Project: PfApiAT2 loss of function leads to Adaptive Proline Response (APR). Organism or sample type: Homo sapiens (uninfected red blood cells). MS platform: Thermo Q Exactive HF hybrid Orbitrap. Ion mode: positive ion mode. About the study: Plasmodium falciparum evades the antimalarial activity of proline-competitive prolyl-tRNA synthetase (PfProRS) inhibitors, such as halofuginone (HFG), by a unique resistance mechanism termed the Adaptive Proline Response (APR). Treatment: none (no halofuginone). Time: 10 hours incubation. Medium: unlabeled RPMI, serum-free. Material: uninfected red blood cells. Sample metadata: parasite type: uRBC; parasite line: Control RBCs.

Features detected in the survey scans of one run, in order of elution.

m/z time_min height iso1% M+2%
438.179 8.46 5.8e5 - -
219.136 8.46 5.1e5 - -
171.029 8.47 4.2e5 - -
371.189 8.47 3.7e5 - -
152.022 8.47 2.7e6 - -
454.152 8.47 3.9e5 - -
134.083 8.47 3.1e5 - -
345.065 8.47 2.8e5 - -
155.055 8.47 2.8e5 - -
214.100 8.47 2.4e5 - -
416.197 8.48 1.3e6 - -
113.071 8.48 3.5e5 - -
323.144 8.48 2.9e5 - -
204.086 8.48 2.7e5 - -
189.123 8.48 2.5e5 - -
249.184 8.48 2.4e5 - -
160.125 8.49 9.4e5 - -
214.059 8.49 5.5e5 - -
217.154 8.49 2.3e5 - -
198.085 8.50 1.1e6 - -
236.040 8.50 2.6e5 - -
291.166 8.50 1.4e6 - -
313.148 8.50 8.2e5 - -
214.098 8.50 2.3e5 - -
75.100 8.51 1.3e6 - -
161.130 8.51 6.7e5 - -
172.096 8.51 4.5e5 - -
186.213 8.51 4.0e5 - -
122.925 8.51 2.8e5 - -
214.078 8.51 2.8e5 - -
319.222 8.51 2.3e5 - -
101.060 8.51 2.2e5 - -
182.115 8.52 3.2e5 - -
198.089 8.52 3.0e5 - -
200.051 8.53 1.4e6 11 -
199.056 8.54 1.4e6 - -
187.218 8.54 2.5e5 - -
220.148 8.55 8.1e5 - -
175.108 8.55 4.4e5 - -
359.139 8.55 2.8e5 - -
